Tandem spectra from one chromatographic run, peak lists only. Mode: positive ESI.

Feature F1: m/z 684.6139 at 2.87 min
#1 m/z=88.113, I=27.7
#2 m/z=119.087, I=1.9
#3 m/z=599.451, I=3.0
#4 m/z=621.459, I=3.6
#5 m/z=622.425, I=5.3
#6 m/z=649.492, I=6.9
#7 m/z=667.339, I=1.6
#8 m/z=667.415, I=2.6
#9 m/z=667.451, I=1.6
#10 m/z=684.612, I=100.0

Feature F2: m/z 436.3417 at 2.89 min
#1 m/z=84.085, I=5.3
#2 m/z=149.023, I=34.1
#3 m/z=167.034, I=9.2
#4 m/z=195.120, I=3.6
#5 m/z=271.981, I=4.3
#6 m/z=391.280, I=42.7
#7 m/z=401.336, I=3.9
#8 m/z=419.262, I=6.6
#9 m/z=419.305, I=11.9
#10 m/z=436.347, I=100.0

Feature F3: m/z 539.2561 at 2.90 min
#1 m/z=107.049, I=3.6
#2 m/z=131.086, I=4.4
#3 m/z=159.081, I=28.6
#4 m/z=175.015, I=9.5
#5 m/z=231.079, I=7.2
#6 m/z=253.126, I=4.2
#7 m/z=483.192, I=12.0
#8 m/z=504.406, I=2.3
#9 m/z=522.429, I=4.5
#10 m/z=539.255, I=100.0

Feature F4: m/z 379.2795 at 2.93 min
#1 m/z=214.955, I=11.6
#2 m/z=236.144, I=5.4
#3 m/z=254.154, I=4.8
#4 m/z=256.994, I=14.1
#5 m/z=296.162, I=7.6
#6 m/z=296.195, I=12.1
#7 m/z=319.198, I=4.5
#8 m/z=337.220, I=5.6
#9 m/z=361.316, I=3.8
#10 m/z=379.279, I=100.0

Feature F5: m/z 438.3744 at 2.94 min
#1 m/z=88.119, I=11.7
#2 m/z=89.059, I=12.9
#3 m/z=133.087, I=26.2
#4 m/z=169.027, I=37.5
#5 m/z=239.148, I=100.0
#6 m/z=403.361, I=22.3
#7 m/z=421.253, I=28.5
#8 m/z=421.275, I=17.1
#9 m/z=421.350, I=70.1
#10 m/z=438.372, I=56.4

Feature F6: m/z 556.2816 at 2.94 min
#1 m/z=159.079, I=24.4
#2 m/z=207.028, I=12.1
#3 m/z=281.048, I=16.3
#4 m/z=356.072, I=14.3
#5 m/z=357.067, I=37.2
#6 m/z=371.098, I=20.7
#7 m/z=371.223, I=18.2
#8 m/z=373.102, I=43.1
#9 m/z=483.192, I=21.0
#10 m/z=539.257, I=100.0

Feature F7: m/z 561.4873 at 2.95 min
#1 m/z=109.105, I=0.9
#2 m/z=137.137, I=1.7
#3 m/z=319.220, I=1.6
#4 m/z=441.328, I=1.2
#5 m/z=463.368, I=0.8
#6 m/z=525.457, I=3.1
#7 m/z=531.292, I=1.3
#8 m/z=543.388, I=1.4
#9 m/z=543.466, I=14.4
#10 m/z=561.487, I=100.0

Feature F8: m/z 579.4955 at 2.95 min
#1 m/z=59.063, I=23.9
#2 m/z=119.087, I=11.3
#3 m/z=171.100, I=6.3
#4 m/z=279.233, I=6.1
#5 m/z=391.387, I=6.3
#6 m/z=519.396, I=6.1
#7 m/z=533.271, I=27.4
#8 m/z=534.281, I=79.3
#9 m/z=543.481, I=22.8
#10 m/z=561.483, I=100.0

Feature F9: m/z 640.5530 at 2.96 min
#1 m/z=279.233, I=20.4
#2 m/z=359.215, I=7.4
#3 m/z=405.379, I=7.4
#4 m/z=433.411, I=11.7
#5 m/z=580.319, I=10.4
#6 m/z=587.520, I=15.6
#7 m/z=595.491, I=7.9
#8 m/z=605.521, I=38.4
#9 m/z=623.519, I=27.0
#10 m/z=640.553, I=100.0

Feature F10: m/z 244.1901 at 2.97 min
#1 m/z=82.996, I=47.3
#2 m/z=95.089, I=47.8
#3 m/z=101.009, I=40.6
#4 m/z=105.072, I=35.5
#5 m/z=143.060, I=34.5
#6 m/z=163.142, I=99.5
#7 m/z=181.153, I=46.6
#8 m/z=226.181, I=78.1
#9 m/z=227.131, I=100.0
#10 m/z=227.172, I=43.5

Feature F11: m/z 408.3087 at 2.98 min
#1 m/z=81.020, I=13.6
#2 m/z=149.022, I=93.4
#3 m/z=167.032, I=14.7
#4 m/z=221.176, I=51.5
#5 m/z=250.177, I=81.5
#6 m/z=266.171, I=28.5
#7 m/z=362.306, I=22.3
#8 m/z=391.281, I=43.8
#9 m/z=406.295, I=19.0
#10 m/z=408.308, I=100.0

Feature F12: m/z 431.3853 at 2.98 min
#1 m/z=102.129, I=5.9
#2 m/z=163.136, I=8.4
#3 m/z=173.135, I=7.8
#4 m/z=175.143, I=7.8
#5 m/z=191.140, I=8.0
#6 m/z=208.168, I=5.1
#7 m/z=228.196, I=20.8
#8 m/z=244.189, I=25.4
#9 m/z=413.345, I=6.7
#10 m/z=431.384, I=100.0

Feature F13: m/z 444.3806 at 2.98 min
#1 m/z=59.063, I=36.6
#2 m/z=102.129, I=3.2
#3 m/z=299.165, I=3.7
#4 m/z=315.186, I=5.1
#5 m/z=363.367, I=4.4
#6 m/z=381.369, I=9.2
#7 m/z=408.381, I=4.6
#8 m/z=409.367, I=10.3
#9 m/z=427.298, I=3.0
#10 m/z=444.378, I=100.0

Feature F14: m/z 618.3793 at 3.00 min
#1 m/z=88.113, I=44.6
#2 m/z=119.085, I=0.9
#3 m/z=161.131, I=2.7
#4 m/z=337.233, I=1.1
#5 m/z=338.241, I=1.1
#6 m/z=435.175, I=1.8
#7 m/z=531.276, I=4.3
#8 m/z=573.333, I=4.3
#9 m/z=618.379, I=100.0

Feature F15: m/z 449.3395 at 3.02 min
#1 m/z=59.062, I=23.4
#2 m/z=84.078, I=2.2
#3 m/z=243.020, I=4.2
#4 m/z=403.367, I=2.4
#5 m/z=431.361, I=4.9
#6 m/z=432.344, I=2.5
#7 m/z=449.344, I=100.0

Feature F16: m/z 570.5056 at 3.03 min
#1 m/z=377.342, I=49.2
#2 m/z=385.209, I=11.0
#3 m/z=499.452, I=81.2
#4 m/z=507.474, I=10.1
#5 m/z=517.460, I=86.1
#6 m/z=535.466, I=97.2
#7 m/z=553.368, I=14.0
#8 m/z=553.418, I=7.9
#9 m/z=553.481, I=100.0
#10 m/z=570.504, I=60.0

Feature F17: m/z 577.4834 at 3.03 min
#1 m/z=119.085, I=20.1
#2 m/z=120.088, I=7.2
#3 m/z=263.126, I=5.5
#4 m/z=264.136, I=6.7
#5 m/z=398.209, I=8.1
#6 m/z=531.275, I=6.7
#7 m/z=532.274, I=100.0
#8 m/z=541.458, I=7.8
#9 m/z=559.471, I=42.3
#10 m/z=577.479, I=80.3

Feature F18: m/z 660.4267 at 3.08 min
#1 m/z=88.113, I=8.8
#2 m/z=369.234, I=4.7
#3 m/z=387.238, I=4.2
#4 m/z=483.364, I=2.8
#5 m/z=600.367, I=2.3
#6 m/z=624.460, I=2.3
#7 m/z=625.466, I=6.2
#8 m/z=643.459, I=3.3
#9 m/z=643.484, I=3.3
#10 m/z=660.421, I=100.0

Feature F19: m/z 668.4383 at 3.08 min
#1 m/z=309.207, I=57.9
#2 m/z=310.215, I=49.0
#3 m/z=323.223, I=67.0
#4 m/z=324.231, I=54.9
#5 m/z=384.255, I=18.7
#6 m/z=608.434, I=7.8
#7 m/z=608.503, I=100.0
#8 m/z=623.272, I=7.9
#9 m/z=651.344, I=17.9
#10 m/z=668.442, I=69.3

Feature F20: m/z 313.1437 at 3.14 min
#1 m/z=65.039, I=8.4
#2 m/z=91.055, I=90.0
#3 m/z=121.072, I=3.8
#4 m/z=149.022, I=100.0
#5 m/z=170.075, I=2.3
#6 m/z=205.086, I=26.2

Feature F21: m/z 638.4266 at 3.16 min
#1 m/z=59.063, I=15.7
#2 m/z=526.167, I=4.0
#3 m/z=582.248, I=8.8
#4 m/z=593.356, I=7.1
#5 m/z=603.482, I=4.0
#6 m/z=603.518, I=2.9
#7 m/z=621.302, I=8.6
#8 m/z=621.324, I=4.3
#9 m/z=621.499, I=4.2
#10 m/z=638.424, I=100.0

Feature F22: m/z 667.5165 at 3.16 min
#1 m/z=309.210, I=20.3
#2 m/z=323.226, I=19.3
#3 m/z=383.249, I=3.8
#4 m/z=607.497, I=14.6
#5 m/z=649.516, I=0.6
#6 m/z=667.519, I=100.0

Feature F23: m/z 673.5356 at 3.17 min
#1 m/z=329.243, I=100.0
#2 m/z=367.281, I=18.6
#3 m/z=389.261, I=5.5
#4 m/z=613.506, I=3.7
#5 m/z=673.535, I=69.5

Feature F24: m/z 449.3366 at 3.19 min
#1 m/z=59.063, I=41.3
#2 m/z=104.992, I=4.7
#3 m/z=289.182, I=4.3
#4 m/z=315.225, I=8.4
#5 m/z=367.282, I=80.8
#6 m/z=389.217, I=3.9
#7 m/z=389.262, I=30.9
#8 m/z=393.069, I=4.0
#9 m/z=413.333, I=3.8
#10 m/z=449.343, I=100.0

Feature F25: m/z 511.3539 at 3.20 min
#1 m/z=59.064, I=13.3
#2 m/z=184.074, I=4.6
#3 m/z=331.208, I=1.6
#4 m/z=331.218, I=0.5
#5 m/z=370.328, I=4.5
#6 m/z=451.231, I=2.2
#7 m/z=455.126, I=3.1
#8 m/z=458.402, I=2.5
#9 m/z=473.347, I=1.3
#10 m/z=511.355, I=100.0

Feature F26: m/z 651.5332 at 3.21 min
#1 m/z=59.063, I=7.1
#2 m/z=184.070, I=6.9
#3 m/z=261.126, I=7.3
#4 m/z=261.132, I=11.5
#5 m/z=367.284, I=48.8
#6 m/z=399.297, I=9.5
#7 m/z=591.371, I=18.9
#8 m/z=591.428, I=28.8
#9 m/z=615.428, I=7.5
#10 m/z=651.536, I=100.0

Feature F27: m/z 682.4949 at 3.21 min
#1 m/z=103.086, I=5.5
#2 m/z=119.084, I=4.3
#3 m/z=324.188, I=13.4
#4 m/z=338.210, I=5.6
#5 m/z=622.455, I=4.2
#6 m/z=637.308, I=8.9
#7 m/z=664.477, I=4.8
#8 m/z=664.499, I=4.7
#9 m/z=665.322, I=100.0
#10 m/z=682.493, I=83.3

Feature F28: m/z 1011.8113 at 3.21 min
#1 m/z=653.495, I=2.5
#2 m/z=667.343, I=2.3
#3 m/z=667.522, I=90.8
#4 m/z=668.526, I=2.5
#5 m/z=727.451, I=3.8
#6 m/z=727.545, I=11.3
#7 m/z=951.651, I=3.4
#8 m/z=951.716, I=9.8
#9 m/z=951.794, I=5.1
#10 m/z=1011.807, I=100.0

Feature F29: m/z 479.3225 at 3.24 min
#1 m/z=59.064, I=26.1
#2 m/z=88.114, I=37.4
#3 m/z=89.117, I=9.2
#4 m/z=323.225, I=1.9
#5 m/z=443.355, I=1.2
#6 m/z=443.388, I=0.8
#7 m/z=461.392, I=0.8
#8 m/z=479.325, I=100.0

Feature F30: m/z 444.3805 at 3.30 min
#1 m/z=59.063, I=35.4
#2 m/z=315.182, I=3.2
#3 m/z=323.226, I=3.1
#4 m/z=324.230, I=11.7
#5 m/z=381.369, I=1.9
#6 m/z=384.252, I=2.7
#7 m/z=399.249, I=5.7
#8 m/z=427.306, I=6.5
#9 m/z=427.379, I=2.2
#10 m/z=444.380, I=100.0

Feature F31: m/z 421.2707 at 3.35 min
#1 m/z=113.001, I=25.0
#2 m/z=169.027, I=100.0
#3 m/z=314.012, I=4.0
#4 m/z=325.032, I=7.3
#5 m/z=326.044, I=4.9
#6 m/z=386.334, I=65.7
#7 m/z=404.235, I=11.3
#8 m/z=404.342, I=28.6
#9 m/z=404.361, I=12.1
#10 m/z=421.272, I=93.0

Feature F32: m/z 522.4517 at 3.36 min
#1 m/z=102.129, I=23.0
#2 m/z=132.140, I=12.4
#3 m/z=184.068, I=3.7
#4 m/z=217.196, I=4.3
#5 m/z=355.226, I=7.7
#6 m/z=393.297, I=4.7
#7 m/z=451.397, I=6.0
#8 m/z=469.401, I=31.5
#9 m/z=487.408, I=20.4
#10 m/z=505.425, I=100.0

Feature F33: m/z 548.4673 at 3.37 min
#1 m/z=119.086, I=39.2
#2 m/z=133.066, I=9.0
#3 m/z=251.202, I=23.9
#4 m/z=279.231, I=19.1
#5 m/z=307.118, I=7.0
#6 m/z=397.201, I=12.4
#7 m/z=495.427, I=8.9
#8 m/z=531.272, I=100.0
#9 m/z=531.439, I=67.0
#10 m/z=548.463, I=81.8

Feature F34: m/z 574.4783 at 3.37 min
#1 m/z=277.216, I=30.6
#2 m/z=279.235, I=24.4
#3 m/z=296.227, I=5.2
#4 m/z=424.334, I=5.4
#5 m/z=459.356, I=8.1
#6 m/z=473.365, I=8.7
#7 m/z=521.438, I=16.2
#8 m/z=539.446, I=23.3
#9 m/z=556.452, I=7.3
#10 m/z=557.457, I=100.0

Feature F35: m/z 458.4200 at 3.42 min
#1 m/z=88.115, I=100.0
#2 m/z=173.041, I=12.6
#3 m/z=286.172, I=9.0
#4 m/z=338.194, I=9.8
#5 m/z=395.387, I=9.5
#6 m/z=398.232, I=9.5
#7 m/z=398.299, I=26.1
#8 m/z=409.343, I=16.1
#9 m/z=423.387, I=15.3
#10 m/z=458.417, I=62.1

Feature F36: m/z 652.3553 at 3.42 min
#1 m/z=88.113, I=20.3
#2 m/z=102.132, I=0.7
#3 m/z=262.153, I=1.6
#4 m/z=589.395, I=1.2
#5 m/z=590.196, I=1.8
#6 m/z=592.388, I=5.3
#7 m/z=635.284, I=1.2
#8 m/z=635.362, I=4.9
#9 m/z=635.398, I=1.2
#10 m/z=652.353, I=100.0

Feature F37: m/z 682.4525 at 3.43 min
#1 m/z=119.082, I=13.3
#2 m/z=133.064, I=12.6
#3 m/z=237.160, I=14.5
#4 m/z=279.132, I=18.3
#5 m/z=531.257, I=10.8
#6 m/z=581.265, I=33.9
#7 m/z=608.265, I=23.1
#8 m/z=622.482, I=23.4
#9 m/z=637.324, I=90.8
#10 m/z=665.351, I=100.0

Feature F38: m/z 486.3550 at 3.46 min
#1 m/z=88.113, I=40.7
#2 m/z=399.253, I=9.5
#3 m/z=407.383, I=6.3
#4 m/z=426.196, I=3.9
#5 m/z=433.401, I=6.5
#6 m/z=437.371, I=9.1
#7 m/z=451.346, I=5.3
#8 m/z=451.398, I=14.6
#9 m/z=468.407, I=5.4
#10 m/z=486.351, I=100.0

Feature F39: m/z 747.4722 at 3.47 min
#1 m/z=177.090, I=8.3
#2 m/z=276.097, I=8.2
#3 m/z=400.146, I=6.5
#4 m/z=506.195, I=56.5
#5 m/z=562.249, I=43.9
#6 m/z=618.319, I=100.0
#7 m/z=674.378, I=36.7
#8 m/z=685.435, I=7.0
#9 m/z=689.372, I=6.7
#10 m/z=730.442, I=29.4

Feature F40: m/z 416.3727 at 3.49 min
#1 m/z=88.113, I=25.0
#2 m/z=119.085, I=3.2
#3 m/z=120.092, I=2.5
#4 m/z=199.071, I=2.5
#5 m/z=283.261, I=10.2
#6 m/z=371.307, I=4.5
#7 m/z=381.373, I=12.4
#8 m/z=399.252, I=18.2
#9 m/z=399.338, I=6.4
#10 m/z=416.371, I=100.0

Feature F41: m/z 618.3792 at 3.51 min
#1 m/z=88.113, I=25.2
#2 m/z=119.083, I=0.7
#3 m/z=441.324, I=1.3
#4 m/z=454.180, I=0.6
#5 m/z=531.270, I=1.7
#6 m/z=577.190, I=1.2
#7 m/z=582.343, I=1.0
#8 m/z=600.477, I=0.6
#9 m/z=601.384, I=0.9
#10 m/z=618.380, I=100.0

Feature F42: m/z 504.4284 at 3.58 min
#1 m/z=133.065, I=3.8
#2 m/z=164.083, I=4.1
#3 m/z=165.091, I=6.2
#4 m/z=313.275, I=3.9
#5 m/z=353.205, I=3.9
#6 m/z=428.365, I=100.0
#7 m/z=446.377, I=43.3
#8 m/z=469.350, I=12.3
#9 m/z=487.291, I=4.1
#10 m/z=504.425, I=54.6

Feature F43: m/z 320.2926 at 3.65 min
#1 m/z=84.082, I=4.2
#2 m/z=88.113, I=12.9
#3 m/z=102.125, I=7.7
#4 m/z=140.005, I=5.4
#5 m/z=159.026, I=8.7
#6 m/z=200.053, I=13.0
#7 m/z=237.111, I=9.4
#8 m/z=285.138, I=12.9
#9 m/z=285.174, I=10.3
#10 m/z=320.292, I=100.0

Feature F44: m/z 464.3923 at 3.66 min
#1 m/z=74.098, I=15.8
#2 m/z=181.025, I=8.9
#3 m/z=423.323, I=11.8
#4 m/z=429.365, I=2.5
#5 m/z=447.287, I=100.0

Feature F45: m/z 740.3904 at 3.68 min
#1 m/z=88.112, I=14.5
#2 m/z=413.266, I=11.4
#3 m/z=414.269, I=6.6
#4 m/z=618.165, I=1.5
#5 m/z=655.314, I=1.5
#6 m/z=680.375, I=1.6
#7 m/z=683.230, I=3.1
#8 m/z=699.249, I=23.1
#9 m/z=699.291, I=2.3
#10 m/z=740.385, I=100.0

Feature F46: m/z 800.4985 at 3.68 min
#1 m/z=59.063, I=4.0
#2 m/z=149.022, I=5.6
#3 m/z=150.026, I=2.6
#4 m/z=184.074, I=2.6
#5 m/z=391.283, I=6.7
#6 m/z=392.289, I=12.9
#7 m/z=393.291, I=7.2
#8 m/z=715.382, I=4.2
#9 m/z=783.425, I=2.0
#10 m/z=800.491, I=100.0

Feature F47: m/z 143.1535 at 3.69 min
#1 m/z=59.063, I=15.1
#2 m/z=60.084, I=0.6
#3 m/z=84.083, I=5.9
#4 m/z=101.109, I=11.7
#5 m/z=102.094, I=1.1
#6 m/z=143.155, I=100.0

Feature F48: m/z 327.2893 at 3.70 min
#1 m/z=88.113, I=25.1
#2 m/z=98.985, I=100.0
#3 m/z=153.070, I=30.2
#4 m/z=174.993, I=83.2
#5 m/z=215.024, I=35.1
#6 m/z=251.002, I=97.1
#7 m/z=251.043, I=31.0
#8 m/z=267.132, I=26.9
#9 m/z=309.281, I=44.7
#10 m/z=310.169, I=41.7

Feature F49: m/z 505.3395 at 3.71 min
#1 m/z=59.063, I=16.2
#2 m/z=114.096, I=15.6
#3 m/z=115.087, I=17.4
#4 m/z=133.062, I=15.0
#5 m/z=187.151, I=35.5
#6 m/z=337.217, I=17.9
#7 m/z=338.214, I=35.8
#8 m/z=404.235, I=26.1
#9 m/z=488.294, I=21.5
#10 m/z=505.336, I=100.0

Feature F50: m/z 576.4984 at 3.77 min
#1 m/z=279.232, I=33.4
#2 m/z=447.347, I=3.1
#3 m/z=461.358, I=2.3
#4 m/z=523.451, I=7.1
#5 m/z=531.271, I=2.1
#6 m/z=541.464, I=12.8
#7 m/z=558.462, I=2.3
#8 m/z=559.471, I=100.0
#9 m/z=576.495, I=77.4

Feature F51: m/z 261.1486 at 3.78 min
#1 m/z=98.977, I=100.0
#2 m/z=99.979, I=24.0
#3 m/z=140.001, I=16.5
#4 m/z=141.005, I=32.2
#5 m/z=141.043, I=21.1
#6 m/z=158.996, I=20.6
#7 m/z=159.034, I=32.1
#8 m/z=159.992, I=10.3
#9 m/z=160.035, I=17.3
#10 m/z=201.066, I=16.0

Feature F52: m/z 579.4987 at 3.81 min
#1 m/z=279.230, I=3.4
#2 m/z=300.206, I=2.6
#3 m/z=307.263, I=2.3
#4 m/z=433.371, I=2.0
#5 m/z=525.463, I=4.7
#6 m/z=543.476, I=11.8
#7 m/z=544.471, I=1.9
#8 m/z=561.486, I=53.4
#9 m/z=562.483, I=3.8
#10 m/z=579.495, I=100.0

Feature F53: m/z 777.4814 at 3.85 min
#1 m/z=179.106, I=12.1
#2 m/z=217.159, I=7.3
#3 m/z=219.174, I=60.0
#4 m/z=468.215, I=6.6
#5 m/z=524.273, I=25.3
#6 m/z=630.313, I=9.0
#7 m/z=648.325, I=44.6
#8 m/z=704.390, I=20.4
#9 m/z=742.445, I=11.8
#10 m/z=777.481, I=100.0

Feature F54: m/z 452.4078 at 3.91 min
#1 m/z=95.085, I=3.0
#2 m/z=174.154, I=2.5
#3 m/z=185.124, I=2.8
#4 m/z=239.145, I=7.7
#5 m/z=319.259, I=4.0
#6 m/z=365.221, I=3.9
#7 m/z=389.388, I=3.4
#8 m/z=399.355, I=6.2
#9 m/z=417.375, I=100.0
#10 m/z=435.381, I=61.4

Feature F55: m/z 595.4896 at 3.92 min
#1 m/z=279.235, I=78.2
#2 m/z=280.239, I=43.9
#3 m/z=281.249, I=6.6
#4 m/z=297.245, I=24.8
#5 m/z=542.455, I=7.7
#6 m/z=542.475, I=14.2
#7 m/z=560.477, I=100.0
#8 m/z=577.483, I=13.8
#9 m/z=578.482, I=34.5
#10 m/z=595.496, I=65.6

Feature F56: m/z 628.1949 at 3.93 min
#1 m/z=223.064, I=25.3
#2 m/z=267.000, I=22.4
#3 m/z=281.053, I=19.2
#4 m/z=297.081, I=9.3
#5 m/z=341.019, I=17.7
#6 m/z=355.071, I=86.3
#7 m/z=371.102, I=100.0
#8 m/z=429.088, I=15.4
#9 m/z=445.122, I=28.9
#10 m/z=628.196, I=73.1

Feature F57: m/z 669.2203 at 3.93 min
#1 m/z=59.064, I=14.8
#2 m/z=219.174, I=72.7
#3 m/z=279.106, I=10.5
#4 m/z=581.458, I=7.6
#5 m/z=596.359, I=7.7
#6 m/z=597.464, I=7.7
#7 m/z=609.145, I=5.8
#8 m/z=633.422, I=13.1
#9 m/z=652.360, I=6.0
#10 m/z=669.218, I=100.0

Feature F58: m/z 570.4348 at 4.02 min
#1 m/z=133.064, I=4.1
#2 m/z=177.090, I=42.2
#3 m/z=371.204, I=7.1
#4 m/z=489.466, I=18.5
#5 m/z=499.453, I=5.6
#6 m/z=507.474, I=4.8
#7 m/z=517.460, I=15.1
#8 m/z=535.475, I=8.1
#9 m/z=553.483, I=12.6
#10 m/z=570.435, I=100.0

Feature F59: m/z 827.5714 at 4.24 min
#1 m/z=100.112, I=4.8
#2 m/z=184.074, I=2.6
#3 m/z=391.285, I=5.0
#4 m/z=392.287, I=4.2
#5 m/z=436.341, I=12.6
#6 m/z=437.197, I=4.2
#7 m/z=437.338, I=11.5
#8 m/z=767.337, I=3.4
#9 m/z=767.469, I=6.7
#10 m/z=827.570, I=100.0

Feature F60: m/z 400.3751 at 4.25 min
#1 m/z=74.098, I=2.2
#2 m/z=88.114, I=26.6
#3 m/z=116.107, I=5.0
#4 m/z=199.068, I=1.6
#5 m/z=271.153, I=2.3
#6 m/z=325.305, I=12.9
#7 m/z=333.311, I=1.6
#8 m/z=383.266, I=2.5
#9 m/z=383.287, I=5.6
#10 m/z=400.377, I=100.0

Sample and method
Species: Homo sapiens
Study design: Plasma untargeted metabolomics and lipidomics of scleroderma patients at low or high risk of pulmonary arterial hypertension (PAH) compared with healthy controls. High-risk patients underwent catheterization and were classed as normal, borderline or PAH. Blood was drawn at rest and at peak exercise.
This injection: material: plasma; method: reversed-phase LC-MS, positive mode, QTOF; clinical group: scleroderma, high risk, normal pulmonary pressures; treatment: peak exercise
Dataset: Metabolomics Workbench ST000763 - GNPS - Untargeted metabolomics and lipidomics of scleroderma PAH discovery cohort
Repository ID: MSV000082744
